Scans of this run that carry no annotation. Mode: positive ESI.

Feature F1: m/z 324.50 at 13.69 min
320.295:40 271.194:30 261.058:20 255.112:29 241.238:19 240.231:100 231.046:21 162.055:70 134.059:44 85.028:29

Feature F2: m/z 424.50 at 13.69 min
417.315:12 416.311:29 415.306:33 414.299:100 413.186:11 412.298:15 409.168:20 387.183:14 339.273:11 321.259:15

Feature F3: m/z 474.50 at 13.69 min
471.258:81 470.270:56 464.280:54 461.324:56 454.306:100 445.295:46 445.122:66 429.085:49 427.283:74 341.018:78

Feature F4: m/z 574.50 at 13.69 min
571.276:32 568.228:27 565.227:40 563.254:27 557.277:39 555.264:27 470.268:57 464.183:36 358.280:28 357.279:100

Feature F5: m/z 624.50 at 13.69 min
613.307:52 611.173:43 610.354:30 610.179:48 608.288:40 607.284:100 416.312:73 397.077:39 355.065:36 299.136:30

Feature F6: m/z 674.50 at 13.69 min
670.213:24 661.322:33 659.281:27 658.268:49 657.232:73 653.366:25 652.352:50 651.345:100 651.251:26 366.137:21

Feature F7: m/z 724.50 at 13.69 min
721.326:47 717.341:49 715.337:100 714.217:55 711.353:57 704.358:50 704.176:46 703.208:91 701.372:45 159.091:45

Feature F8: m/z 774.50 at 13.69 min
770.390:65 763.400:100 761.379:60 760.222:63 758.221:58 751.396:58 159.092:77 129.101:74 120.081:82 86.097:66

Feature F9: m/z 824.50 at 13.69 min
813.371:56 809.976:55 804.297:51 803.299:65 763.389:69 159.089:89 129.100:79 120.078:100 86.095:78 70.064:54

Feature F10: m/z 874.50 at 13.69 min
872.224:100 856.378:61 855.727:63 854.431:62 854.338:62 853.005:81 159.090:89 129.100:73 120.079:97 86.095:62

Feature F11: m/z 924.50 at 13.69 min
912.038:51 911.942:54 910.702:100 909.435:58 909.328:62 908.179:77 657.230:69 366.135:68 204.085:50 120.079:50

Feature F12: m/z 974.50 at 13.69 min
972.693:45 971.971:100 971.799:57 971.652:42 970.671:66 657.236:56 416.215:65 366.142:75 204.088:45 120.081:45

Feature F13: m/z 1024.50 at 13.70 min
1009.714:40 1009.521:39 1008.115:100 1006.626:80 1006.230:40 1006.035:39 1003.430:41 657.235:67 366.138:67 204.086:56

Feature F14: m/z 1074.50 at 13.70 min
1072.544:31 1062.797:32 1060.887:29 1051.574:33 1050.914:31 658.228:37 657.232:100 366.141:84 274.092:33 204.087:51

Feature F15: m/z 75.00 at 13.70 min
69.045:4 61.033:27 60.083:4 60.055:16 59.047:100 53.040:11 53.000:28 50.014:3

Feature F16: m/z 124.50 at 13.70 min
121.032:26 119.085:21 118.085:100 91.056:21 77.040:16 73.063:37 72.079:30 65.037:36 59.048:65 58.064:49

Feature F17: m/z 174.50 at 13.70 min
163.041:100 158.155:25 158.094:33 149.024:82 147.120:27 135.043:67 133.029:47 131.085:22 121.085:29 77.038:32

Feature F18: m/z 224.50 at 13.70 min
211.168:53 193.159:52 175.148:88 149.023:51 133.100:33 109.100:66 95.084:100 81.068:61 67.054:52 55.054:40

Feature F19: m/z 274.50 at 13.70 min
267.158:4 266.150:17 250.182:4 237.145:4 205.088:8 202.046:11 201.046:53 173.050:5 150.027:10 149.023:100

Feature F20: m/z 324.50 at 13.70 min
320.291:40 318.277:48 315.133:31 297.128:35 271.189:30 255.119:23 240.231:100 162.052:70 134.059:61 85.026:27

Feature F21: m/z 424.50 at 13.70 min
417.323:10 416.316:30 415.303:44 414.304:100 412.295:11 409.164:30 387.181:16 339.271:12 321.257:11 121.065:10

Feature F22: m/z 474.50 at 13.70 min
470.267:54 454.304:48 446.120:40 445.296:50 445.122:58 429.087:37 428.289:36 427.284:100 341.016:50 228.194:36

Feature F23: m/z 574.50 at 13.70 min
569.272:33 568.242:27 565.238:37 559.270:25 557.283:41 533.311:38 470.269:39 464.287:29 358.287:29 357.283:100

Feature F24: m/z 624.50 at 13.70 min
613.303:58 611.192:54 610.182:89 608.281:58 607.292:100 606.189:43 605.274:38 416.318:82 355.072:49 299.139:45

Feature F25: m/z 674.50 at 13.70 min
669.203:17 666.340:20 665.253:30 660.319:18 659.305:23 658.262:24 657.234:41 653.352:27 652.355:38 651.346:100

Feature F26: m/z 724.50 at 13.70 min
721.340:70 715.319:84 714.215:52 711.358:69 705.358:64 705.200:52 704.212:69 703.318:65 703.205:100 499.109:52

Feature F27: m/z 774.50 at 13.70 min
766.392:51 765.384:65 763.423:68 762.907:71 762.378:54 757.369:54 159.092:100 129.102:64 120.081:73 86.096:57

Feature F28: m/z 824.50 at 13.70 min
818.394:67 809.402:53 804.304:81 803.286:60 762.907:55 159.092:73 129.103:69 120.080:100 86.095:56 70.064:48

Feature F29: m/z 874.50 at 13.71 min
870.864:46 865.948:45 863.451:58 855.630:58 854.430:68 366.143:60 159.093:63 129.104:60 120.081:100 86.097:50

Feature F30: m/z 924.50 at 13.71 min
915.930:58 911.932:85 909.480:100 909.308:83 908.165:56 908.081:69 657.245:57 366.143:73 204.088:65 120.081:59

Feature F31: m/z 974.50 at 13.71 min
972.568:48 972.160:100 972.062:95 971.193:48 970.604:79 970.375:60 956.924:48 657.242:77 366.142:93 204.089:63

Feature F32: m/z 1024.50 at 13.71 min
1009.717:48 1009.010:41 1008.150:75 1007.471:56 1006.839:100 1006.523:50 1006.297:44 657.235:87 366.137:73 204.085:49

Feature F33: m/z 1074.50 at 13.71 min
1068.366:30 1066.045:32 1060.010:30 1056.712:33 1053.604:47 1052.375:30 657.233:95 366.140:100 204.086:67 138.054:34

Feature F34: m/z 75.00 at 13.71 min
72.078:4 71.047:4 69.043:18 67.055:4 61.038:13 59.048:100 57.033:6 55.054:5 53.039:18 53.002:14

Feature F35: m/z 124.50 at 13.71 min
121.027:17 118.085:100 108.086:15 93.061:26 73.064:20 70.066:17 65.039:63 59.073:15 59.048:38 58.065:64

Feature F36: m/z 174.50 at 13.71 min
170.095:36 163.042:94 162.121:31 156.091:30 149.024:100 135.045:67 133.102:42 128.058:31 121.031:33 84.959:33

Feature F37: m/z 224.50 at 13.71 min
211.168:42 205.160:40 193.158:63 175.149:100 149.025:65 109.100:47 95.084:85 81.069:48 67.053:45 55.053:35

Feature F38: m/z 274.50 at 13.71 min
266.148:8 256.298:4 251.178:4 250.177:8 237.146:5 202.050:9 201.044:52 173.052:5 150.025:10 149.022:100

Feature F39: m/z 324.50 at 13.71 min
320.292:42 315.143:23 301.148:27 261.056:23 255.112:22 240.233:100 231.044:23 162.054:66 134.059:35 85.027:25

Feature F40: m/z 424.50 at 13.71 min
416.317:36 415.303:31 414.299:100 413.300:11 412.299:16 409.163:37 387.183:29 339.264:14 121.064:11 105.070:12

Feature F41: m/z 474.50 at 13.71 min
471.255:33 470.265:39 455.219:24 454.303:39 445.292:49 445.117:45 429.083:27 428.285:36 427.283:100 341.016:38

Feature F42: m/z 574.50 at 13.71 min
571.271:37 569.302:39 568.239:43 565.232:38 563.268:28 551.285:28 470.266:41 464.294:34 358.281:40 357.277:100

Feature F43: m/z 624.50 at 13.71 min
613.309:75 612.194:46 611.183:46 610.177:92 608.292:51 607.289:100 416.318:92 397.082:49 355.068:50 299.140:60

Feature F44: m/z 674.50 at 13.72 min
661.327:24 660.315:24 659.315:25 658.310:24 657.230:49 654.285:24 653.349:41 652.352:32 651.344:100 529.206:19

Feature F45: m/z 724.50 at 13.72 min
716.281:43 715.327:85 713.349:38 712.359:39 706.369:39 705.368:38 704.209:40 703.195:100 675.292:41 159.090:34

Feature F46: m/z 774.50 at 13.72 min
768.429:73 765.367:81 763.402:74 762.898:70 753.393:62 749.353:60 159.092:94 129.102:74 120.081:100 86.095:61

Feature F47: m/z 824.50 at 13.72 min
817.980:47 810.880:46 809.804:48 809.407:85 803.286:53 763.388:47 159.090:78 129.102:88 120.080:100 86.095:68

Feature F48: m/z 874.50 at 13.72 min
862.474:67 858.046:90 856.898:74 855.542:64 855.446:63 854.384:69 366.140:68 159.093:89 129.102:67 120.081:100

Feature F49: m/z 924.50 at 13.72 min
913.388:66 910.681:100 910.172:65 909.488:67 909.287:77 908.207:86 908.030:79 657.218:78 366.140:100 120.081:81

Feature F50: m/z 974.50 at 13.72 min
972.256:22 972.036:100 970.909:18 970.608:23 970.486:18 969.659:29 657.234:33 416.212:28 366.141:36 204.087:22

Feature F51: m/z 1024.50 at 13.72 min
1009.663:54 1009.508:60 1008.228:86 1006.785:74 1006.628:72 1005.347:55 1005.201:75 657.238:82 366.139:100 204.087:51

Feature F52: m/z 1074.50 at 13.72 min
1068.011:33 1066.591:43 1065.646:36 1055.359:33 1051.575:37 1051.406:34 1050.848:42 657.236:100 366.139:97 204.087:62

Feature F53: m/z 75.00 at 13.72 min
72.081:5 70.064:5 70.031:5 69.044:17 65.038:6 61.033:13 60.053:9 59.047:100 55.054:8 53.001:15

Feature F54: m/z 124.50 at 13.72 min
121.028:18 119.089:14 118.086:100 114.093:16 114.063:14 73.065:32 65.039:15 59.075:14 59.049:53 58.066:21

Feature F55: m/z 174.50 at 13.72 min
170.097:87 163.037:100 150.029:51 149.022:96 145.099:52 135.099:47 135.041:62 133.069:55 120.082:49 77.038:45

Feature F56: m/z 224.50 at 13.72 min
211.167:51 193.157:47 175.147:85 163.037:28 149.021:48 109.099:43 95.085:100 81.069:48 67.054:54 55.054:42

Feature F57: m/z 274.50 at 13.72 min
266.150:15 250.177:7 237.149:4 205.085:6 202.050:7 201.047:51 173.052:6 150.027:11 149.023:100 57.068:5

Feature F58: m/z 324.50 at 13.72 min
320.299:36 301.154:56 295.222:27 269.132:23 240.231:100 227.119:34 162.055:92 134.060:45 112.896:26 85.028:30

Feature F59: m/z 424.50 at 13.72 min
416.312:35 415.302:34 414.298:100 412.290:26 410.164:16 409.165:45 387.179:33 339.266:17 121.064:23 105.070:19

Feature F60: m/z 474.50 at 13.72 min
471.254:23 470.274:36 464.280:26 454.296:32 445.297:61 445.119:28 429.091:30 427.284:100 383.295:38 341.018:36

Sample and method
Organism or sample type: Homo sapiens
Instrument: TripleTOF 5600+
Material: serum
Method: SWATH positive mode
Clinical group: NASH with hepatocellular carcinoma
Project: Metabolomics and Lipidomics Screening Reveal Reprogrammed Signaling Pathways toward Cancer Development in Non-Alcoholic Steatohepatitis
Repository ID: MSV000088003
